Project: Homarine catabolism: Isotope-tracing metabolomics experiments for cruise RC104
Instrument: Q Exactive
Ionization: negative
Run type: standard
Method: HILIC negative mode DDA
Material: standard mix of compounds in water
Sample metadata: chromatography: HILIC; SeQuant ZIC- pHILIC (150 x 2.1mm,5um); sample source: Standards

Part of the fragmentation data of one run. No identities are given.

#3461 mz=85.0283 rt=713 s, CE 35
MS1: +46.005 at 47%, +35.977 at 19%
mass_to_charge <- c(57.033, 71.073, 85.028)
h <- c(8.65, 8.96, 100.00)

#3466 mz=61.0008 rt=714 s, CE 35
mass_to_charge <- c(60.992)
h <- c(100.00)

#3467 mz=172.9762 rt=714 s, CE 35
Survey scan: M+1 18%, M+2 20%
mass_to_charge <- c(65.013, 74.993, 90.970, 91.029, 119.024, 132.056, 132.983, 146.035, 154.947, 172.976)
h <- c(4.11, 51.22, 11.39, 3.94, 4.38, 9.42, 100.00, 5.19, 68.60, 91.41)

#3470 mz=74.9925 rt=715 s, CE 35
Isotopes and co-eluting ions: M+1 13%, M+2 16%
mass_to_charge <- c(74.993)
h <- c(100.00)

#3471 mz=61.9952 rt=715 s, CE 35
mass_to_charge <- c(61.987, 61.995)
h <- c(100.00, 23.27)

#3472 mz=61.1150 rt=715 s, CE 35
mass_to_charge <- c(60.992)
h <- c(100.00)

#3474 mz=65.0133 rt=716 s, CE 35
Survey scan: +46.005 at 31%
mass_to_charge <- c(64.006, 64.969, 65.013)
h <- c(2.48, 1.23, 100.00)

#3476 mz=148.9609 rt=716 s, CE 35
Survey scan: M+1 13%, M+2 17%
mass_to_charge <- c(74.993, 106.040, 148.961)
h <- c(55.27, 2.40, 100.00)

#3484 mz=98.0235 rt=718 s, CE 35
mass_to_charge <- c(70.029, 74.061, 74.107, 98.024)
h <- c(3.86, 2.97, 3.59, 100.00)

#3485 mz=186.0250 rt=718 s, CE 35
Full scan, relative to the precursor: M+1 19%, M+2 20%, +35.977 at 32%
mass_to_charge <- c(73.028, 74.993, 121.051, 140.019, 144.056, 158.030, 159.067, 160.046, 168.015, 186.025)
h <- c(3.95, 6.87, 29.05, 12.24, 5.48, 14.32, 9.05, 11.94, 84.47, 100.00)

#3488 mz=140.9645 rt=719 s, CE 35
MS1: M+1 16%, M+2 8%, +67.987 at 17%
mass_to_charge <- c(63.961, 74.993)
h <- c(5.65, 100.00)

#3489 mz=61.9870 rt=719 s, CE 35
mass_to_charge <- c(61.987, 61.995)
h <- c(100.00, 24.46)

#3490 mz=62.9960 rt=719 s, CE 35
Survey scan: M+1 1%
mass_to_charge <- c(62.996)
h <- c(100.00)

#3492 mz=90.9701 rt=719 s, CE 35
mass_to_charge <- c(50.002, 59.966, 60.903, 68.891, 74.990, 90.970)
h <- c(1.72, 0.99, 0.75, 0.66, 14.95, 100.00)

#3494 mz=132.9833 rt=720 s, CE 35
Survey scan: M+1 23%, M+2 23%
mass_to_charge <- c(65.013, 74.993, 91.029, 93.000, 106.040, 132.983)
h <- c(0.80, 8.22, 0.84, 1.41, 0.62, 100.00)

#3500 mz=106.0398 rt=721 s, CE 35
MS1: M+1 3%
mass_to_charge <- c(59.995, 64.018, 65.013, 79.029, 106.040)
h <- c(2.24, 11.27, 15.22, 0.57, 100.00)

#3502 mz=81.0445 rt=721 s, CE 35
mass_to_charge <- c(64.018, 65.013, 78.958, 81.045)
h <- c(5.34, 17.48, 6.61, 100.00)

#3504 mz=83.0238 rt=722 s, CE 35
mass_to_charge <- c(65.013, 69.989, 83.024)
h <- c(1.47, 0.55, 100.00)

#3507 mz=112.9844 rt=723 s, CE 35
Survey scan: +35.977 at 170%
mass_to_charge <- c(68.995, 112.984)
h <- c(100.00, 4.21)

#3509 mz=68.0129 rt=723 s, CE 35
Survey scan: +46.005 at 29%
mass_to_charge <- c(50.002, 62.592, 65.997, 68.013)
h <- c(39.79, 1.34, 3.08, 100.00)

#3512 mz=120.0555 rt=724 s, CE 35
mass_to_charge <- c(54.068, 61.987, 65.013, 75.956, 79.029, 97.089, 120.056)
h <- c(1.48, 2.03, 3.07, 1.78, 2.28, 1.86, 100.00)

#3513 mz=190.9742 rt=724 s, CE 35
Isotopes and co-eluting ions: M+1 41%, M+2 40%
mass_to_charge <- c(74.993, 90.970, 132.983, 150.959, 164.939, 172.963, 190.974)
h <- c(0.52, 1.20, 1.30, 0.98, 2.89, 0.54, 100.00)

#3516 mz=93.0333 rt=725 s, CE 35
mass_to_charge <- c(60.943, 65.013, 65.038, 65.969, 65.997, 73.010, 74.990, 82.978, 90.970, 93.033)
h <- c(0.66, 4.50, 1.68, 0.76, 2.18, 5.98, 3.12, 0.67, 2.45, 100.00)

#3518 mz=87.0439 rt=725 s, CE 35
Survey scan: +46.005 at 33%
mass_to_charge <- c(55.935, 57.976, 87.044)
h <- c(3.03, 2.90, 100.00)

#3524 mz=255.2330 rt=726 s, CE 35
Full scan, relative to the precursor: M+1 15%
mass_to_charge <- c(74.993, 172.976, 207.948, 228.933, 228.945, 229.944, 241.923, 242.922, 250.940, 255.233)
h <- c(0.87, 0.76, 0.90, 0.89, 0.76, 0.65, 1.18, 0.56, 1.04, 100.00)

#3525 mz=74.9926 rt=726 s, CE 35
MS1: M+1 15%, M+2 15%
mass_to_charge <- c(74.993)
h <- c(100.00)

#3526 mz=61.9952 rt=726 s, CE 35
mass_to_charge <- c(61.987, 61.995)
h <- c(100.00, 24.35)

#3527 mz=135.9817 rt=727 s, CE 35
mass_to_charge <- c(54.891, 67.029, 78.958, 93.033, 96.032, 106.040, 108.055, 118.040, 133.984, 135.982)
h <- c(3.91, 6.87, 7.46, 5.13, 7.77, 5.46, 3.82, 9.86, 9.10, 100.00)

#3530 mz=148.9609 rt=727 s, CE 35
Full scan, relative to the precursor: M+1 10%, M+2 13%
mass_to_charge <- c(74.993, 148.961)
h <- c(61.77, 100.00)

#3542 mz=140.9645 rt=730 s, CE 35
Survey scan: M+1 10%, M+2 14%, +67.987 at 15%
mass_to_charge <- c(63.961, 74.993)
h <- c(4.49, 100.00)

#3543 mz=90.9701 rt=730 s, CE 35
mass_to_charge <- c(50.002, 63.047, 74.990, 90.970)
h <- c(2.84, 0.86, 13.32, 100.00)

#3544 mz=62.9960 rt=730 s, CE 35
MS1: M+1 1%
mass_to_charge <- c(60.992, 62.996)
h <- c(0.61, 100.00)

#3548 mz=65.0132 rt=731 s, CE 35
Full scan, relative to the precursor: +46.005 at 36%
mass_to_charge <- c(64.006, 64.969, 64.988, 65.013)
h <- c(1.65, 1.16, 0.53, 100.00)

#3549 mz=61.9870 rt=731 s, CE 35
mass_to_charge <- c(61.987, 61.995)
h <- c(100.00, 23.00)

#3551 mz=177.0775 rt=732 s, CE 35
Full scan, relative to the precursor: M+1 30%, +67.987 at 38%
mass_to_charge <- c(65.013, 76.990, 78.918, 82.040, 94.979, 108.055, 148.961, 150.066, 150.959, 177.077)
h <- c(15.40, 26.69, 43.96, 17.36, 18.32, 24.36, 35.29, 21.81, 100.00, 23.58)

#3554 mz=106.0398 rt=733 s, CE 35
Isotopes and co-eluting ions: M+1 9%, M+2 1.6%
mass_to_charge <- c(59.995, 64.018, 65.013, 66.083, 90.095, 106.040)
h <- c(4.04, 11.15, 14.16, 0.83, 0.80, 100.00)

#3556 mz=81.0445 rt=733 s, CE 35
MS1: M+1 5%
mass_to_charge <- c(50.940, 64.018, 65.013, 78.958, 81.045)
h <- c(0.71, 4.31, 16.63, 12.28, 100.00)

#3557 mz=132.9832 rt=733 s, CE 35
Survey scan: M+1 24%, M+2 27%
mass_to_charge <- c(65.013, 74.993, 93.000, 106.040, 132.983)
h <- c(0.96, 8.71, 1.57, 0.70, 100.00)

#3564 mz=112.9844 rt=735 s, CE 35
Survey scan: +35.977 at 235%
mass_to_charge <- c(68.995, 112.985)
h <- c(100.00, 3.24)

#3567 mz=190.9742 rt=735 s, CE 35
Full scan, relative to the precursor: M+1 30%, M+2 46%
mass_to_charge <- c(74.993, 90.970, 132.983, 150.958, 164.939, 190.974)
h <- c(0.57, 0.90, 1.36, 0.87, 2.97, 100.00)

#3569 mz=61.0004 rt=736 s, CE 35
mass_to_charge <- c(60.992)
h <- c(100.00)

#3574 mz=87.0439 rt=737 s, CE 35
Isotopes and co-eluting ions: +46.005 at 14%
mass_to_charge <- c(50.918, 56.939, 59.054, 67.018, 79.962, 80.899, 87.044)
h <- c(3.15, 2.94, 3.03, 2.69, 2.90, 3.94, 100.00)

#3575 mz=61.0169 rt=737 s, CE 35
mass_to_charge <- c(60.992)
h <- c(100.00)

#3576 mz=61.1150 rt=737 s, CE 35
mass_to_charge <- c(60.992)
h <- c(100.00)

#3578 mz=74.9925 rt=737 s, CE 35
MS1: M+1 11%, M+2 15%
mass_to_charge <- c(74.993)
h <- c(100.00)

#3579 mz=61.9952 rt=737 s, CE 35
mass_to_charge <- c(61.987, 61.995)
h <- c(100.00, 24.63)

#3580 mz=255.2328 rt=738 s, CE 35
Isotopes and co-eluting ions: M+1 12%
mass_to_charge <- c(74.993, 194.959, 207.948, 215.944, 228.933, 228.945, 241.922, 241.935, 250.939, 255.233)
h <- c(1.47, 0.64, 1.20, 0.82, 0.69, 0.71, 1.90, 0.75, 0.87, 100.00)

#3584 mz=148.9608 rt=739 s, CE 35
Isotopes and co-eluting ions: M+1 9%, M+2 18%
mass_to_charge <- c(74.993, 75.993, 148.961)
h <- c(53.76, 1.66, 100.00)

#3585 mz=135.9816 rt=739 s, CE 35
mass_to_charge <- c(63.961, 75.993, 76.990, 78.958, 96.032, 108.056, 109.040, 118.040, 133.984, 135.982)
h <- c(7.80, 7.67, 6.15, 23.60, 4.89, 3.98, 4.14, 5.49, 5.13, 100.00)

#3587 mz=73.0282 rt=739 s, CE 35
mass_to_charge <- c(55.018, 73.028)
h <- c(0.72, 100.00)

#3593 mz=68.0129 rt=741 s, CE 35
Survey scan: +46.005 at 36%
mass_to_charge <- c(50.002, 65.997, 68.013)
h <- c(36.79, 2.16, 100.00)

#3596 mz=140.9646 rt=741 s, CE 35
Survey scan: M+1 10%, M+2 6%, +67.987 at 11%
mass_to_charge <- c(63.961, 74.993)
h <- c(3.78, 100.00)

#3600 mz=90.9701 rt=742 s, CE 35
mass_to_charge <- c(50.002, 51.946, 59.966, 67.092, 74.990, 90.970)
h <- c(2.51, 0.66, 0.98, 0.76, 11.85, 100.00)

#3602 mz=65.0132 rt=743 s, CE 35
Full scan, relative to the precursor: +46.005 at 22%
mass_to_charge <- c(63.953, 64.005, 64.969, 65.013)
h <- c(0.54, 1.82, 0.88, 100.00)

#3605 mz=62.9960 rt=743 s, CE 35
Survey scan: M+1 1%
mass_to_charge <- c(62.996)
h <- c(100.00)

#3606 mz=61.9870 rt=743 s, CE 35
mass_to_charge <- c(61.987, 61.995)
h <- c(100.00, 25.61)

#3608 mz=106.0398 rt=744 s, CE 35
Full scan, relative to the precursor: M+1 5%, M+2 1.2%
mass_to_charge <- c(59.995, 64.018, 65.013, 103.919, 106.040)
h <- c(1.84, 10.99, 14.16, 0.70, 100.00)

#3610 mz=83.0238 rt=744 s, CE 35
mass_to_charge <- c(55.953, 65.013, 65.997, 71.046, 83.024)
h <- c(0.68, 1.57, 0.96, 0.68, 100.00)

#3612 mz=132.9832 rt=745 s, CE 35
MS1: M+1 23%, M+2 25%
mass_to_charge <- c(74.993, 89.043, 93.000, 132.983)
h <- c(8.65, 0.55, 1.47, 100.00)

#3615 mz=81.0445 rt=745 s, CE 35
mass_to_charge <- c(62.963, 64.018, 65.013, 78.958, 81.045)
h <- c(2.34, 3.42, 19.87, 24.55, 100.00)

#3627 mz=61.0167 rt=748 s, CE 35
mass_to_charge <- c(60.992)
h <- c(100.00)

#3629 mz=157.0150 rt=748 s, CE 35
mass_to_charge <- c(71.013, 74.993, 90.970, 92.049, 93.053, 129.003, 131.019, 133.984, 157.015)
h <- c(4.78, 8.38, 19.74, 3.79, 13.46, 15.06, 100.00, 7.23, 25.93)

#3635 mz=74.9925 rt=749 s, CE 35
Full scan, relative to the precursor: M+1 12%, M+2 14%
mass_to_charge <- c(74.993)
h <- c(100.00)

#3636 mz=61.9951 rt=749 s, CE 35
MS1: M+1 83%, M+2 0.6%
mass_to_charge <- c(61.987, 61.995)
h <- c(100.00, 26.78)

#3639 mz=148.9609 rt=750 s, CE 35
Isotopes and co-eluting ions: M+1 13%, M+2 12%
mass_to_charge <- c(74.993, 75.993, 148.961)
h <- c(56.64, 1.73, 100.00)

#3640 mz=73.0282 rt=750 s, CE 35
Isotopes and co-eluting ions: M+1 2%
mass_to_charge <- c(73.028)
h <- c(100.00)

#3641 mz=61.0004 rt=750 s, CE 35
mass_to_charge <- c(60.992)
h <- c(100.00)

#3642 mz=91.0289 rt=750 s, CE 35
mass_to_charge <- c(50.002, 59.966, 74.990, 75.961, 91.029)
h <- c(9.83, 5.46, 100.00, 5.88, 85.32)

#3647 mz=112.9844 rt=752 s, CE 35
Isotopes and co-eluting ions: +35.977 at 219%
mass_to_charge <- c(68.995, 71.013)
h <- c(100.00, 3.29)

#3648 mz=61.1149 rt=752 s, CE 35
mass_to_charge <- c(60.992)
h <- c(100.00)

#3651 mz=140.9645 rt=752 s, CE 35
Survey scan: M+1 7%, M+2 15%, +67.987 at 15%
mass_to_charge <- c(63.961, 74.993)
h <- c(5.10, 100.00)

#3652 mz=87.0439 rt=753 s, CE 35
mass_to_charge <- c(52.022, 71.076, 81.095, 84.987, 84.990, 87.044)
h <- c(2.43, 3.13, 2.95, 3.62, 3.65, 100.00)

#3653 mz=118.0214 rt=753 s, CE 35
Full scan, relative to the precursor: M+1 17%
mass_to_charge <- c(73.028, 74.032, 100.011, 118.022)
h <- c(36.43, 100.00, 11.76, 30.42)

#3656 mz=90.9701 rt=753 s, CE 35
mass_to_charge <- c(50.002, 59.013, 59.966, 73.919, 74.990, 90.970)
h <- c(1.81, 0.66, 0.91, 0.69, 10.52, 100.00)

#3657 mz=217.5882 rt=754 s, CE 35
mass_to_charge <- c(65.885, 79.078, 91.029, 156.998, 168.992)
h <- c(72.62, 100.00, 78.19, 87.79, 81.87)

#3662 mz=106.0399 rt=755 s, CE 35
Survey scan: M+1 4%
mass_to_charge <- c(59.995, 64.018, 65.013, 79.029, 103.919, 106.040)
h <- c(1.65, 10.11, 14.28, 0.89, 0.74, 100.00)

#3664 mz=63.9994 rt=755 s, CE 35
mass_to_charge <- c(62.996, 63.944, 63.961, 63.991, 63.999)
h <- c(0.96, 0.95, 3.07, 100.00, 26.78)

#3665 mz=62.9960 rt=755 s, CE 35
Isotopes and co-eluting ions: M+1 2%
mass_to_charge <- c(60.992, 62.996)
h <- c(0.53, 100.00)

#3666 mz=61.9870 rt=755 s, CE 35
mass_to_charge <- c(61.987, 61.995)
h <- c(100.00, 27.37)

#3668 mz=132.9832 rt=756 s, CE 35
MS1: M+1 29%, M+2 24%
mass_to_charge <- c(65.013, 74.993, 91.029, 93.000, 132.983)
h <- c(0.51, 7.87, 0.60, 1.23, 100.00)

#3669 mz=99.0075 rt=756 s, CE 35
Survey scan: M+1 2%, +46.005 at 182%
mass_to_charge <- c(54.008, 55.018, 71.013, 99.008)
h <- c(2.16, 23.24, 10.75, 100.00)

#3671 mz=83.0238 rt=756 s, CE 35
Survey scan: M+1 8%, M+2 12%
mass_to_charge <- c(65.013, 65.997, 83.024)
h <- c(1.64, 0.75, 100.00)

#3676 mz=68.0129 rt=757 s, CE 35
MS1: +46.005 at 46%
mass_to_charge <- c(50.002, 65.997, 68.013)
h <- c(35.82, 1.81, 100.00)

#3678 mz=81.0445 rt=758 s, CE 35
mass_to_charge <- c(62.963, 64.018, 65.013, 78.958, 81.045)
h <- c(1.95, 6.61, 17.97, 28.35, 100.00)

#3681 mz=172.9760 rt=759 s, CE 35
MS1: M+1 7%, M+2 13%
mass_to_charge <- c(74.993, 90.970, 132.056, 132.983, 133.984, 144.981, 146.997, 154.947, 154.958, 172.976)
h <- c(33.86, 10.08, 6.11, 73.68, 2.30, 33.50, 19.63, 20.83, 3.85, 100.00)

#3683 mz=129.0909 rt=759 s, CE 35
mass_to_charge <- c(59.013, 64.925, 65.013, 90.885, 108.867, 129.091)
h <- c(17.97, 14.36, 16.56, 14.79, 13.54, 100.00)

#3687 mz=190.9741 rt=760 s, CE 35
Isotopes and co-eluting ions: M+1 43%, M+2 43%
mass_to_charge <- c(90.970, 132.983, 150.959, 164.939, 190.974)
h <- c(1.14, 1.26, 0.79, 3.08, 100.00)

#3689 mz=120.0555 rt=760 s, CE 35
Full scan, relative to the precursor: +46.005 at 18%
mass_to_charge <- c(73.911, 74.032, 76.036, 79.029, 79.956, 93.033, 96.028, 120.056)
h <- c(2.17, 3.27, 3.51, 3.22, 4.35, 2.80, 1.93, 100.00)

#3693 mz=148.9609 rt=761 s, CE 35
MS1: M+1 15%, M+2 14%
mass_to_charge <- c(74.993, 148.961)
h <- c(60.21, 100.00)

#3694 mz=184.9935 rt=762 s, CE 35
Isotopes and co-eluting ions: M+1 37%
mass_to_charge <- c(65.013, 68.045, 71.013, 74.079, 74.993, 99.008, 129.003, 131.019, 141.003, 184.994)
h <- c(4.58, 3.13, 6.48, 3.83, 8.92, 7.48, 15.38, 99.17, 6.37, 100.00)

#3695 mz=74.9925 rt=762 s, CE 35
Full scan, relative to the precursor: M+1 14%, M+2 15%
mass_to_charge <- c(74.993)
h <- c(100.00)

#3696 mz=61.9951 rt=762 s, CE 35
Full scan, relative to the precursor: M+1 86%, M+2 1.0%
mass_to_charge <- c(61.987, 61.995)
h <- c(100.00, 26.25)

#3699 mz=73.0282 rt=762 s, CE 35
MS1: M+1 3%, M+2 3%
mass_to_charge <- c(73.028)
h <- c(100.00)

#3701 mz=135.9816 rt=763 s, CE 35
mass_to_charge <- c(62.907, 67.029, 75.994, 96.032, 106.040, 118.040, 133.984, 135.982)
h <- c(3.17, 3.54, 3.70, 3.56, 4.87, 7.91, 5.40, 100.00)

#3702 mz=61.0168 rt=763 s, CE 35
mass_to_charge <- c(60.992)
h <- c(100.00)

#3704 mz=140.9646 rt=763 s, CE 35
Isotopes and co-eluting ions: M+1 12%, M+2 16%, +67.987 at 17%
mass_to_charge <- c(63.961, 74.993)
h <- c(4.24, 100.00)

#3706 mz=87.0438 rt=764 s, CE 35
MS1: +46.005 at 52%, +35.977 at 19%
mass_to_charge <- c(71.067, 73.964, 85.036, 87.044)
h <- c(2.99, 3.03, 3.57, 100.00)

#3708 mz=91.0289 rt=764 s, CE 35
mass_to_charge <- c(50.002, 59.966, 74.990, 75.961, 91.029)
h <- c(12.20, 5.86, 100.00, 4.88, 75.22)

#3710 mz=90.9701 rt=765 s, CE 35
mass_to_charge <- c(50.002, 59.966, 74.990, 90.970)
h <- c(1.71, 0.85, 12.29, 100.00)

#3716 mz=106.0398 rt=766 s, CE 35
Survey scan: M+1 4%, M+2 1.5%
mass_to_charge <- c(59.995, 64.018, 65.013, 79.029, 103.919, 106.040)
h <- c(2.16, 11.73, 15.58, 0.91, 0.52, 100.00)
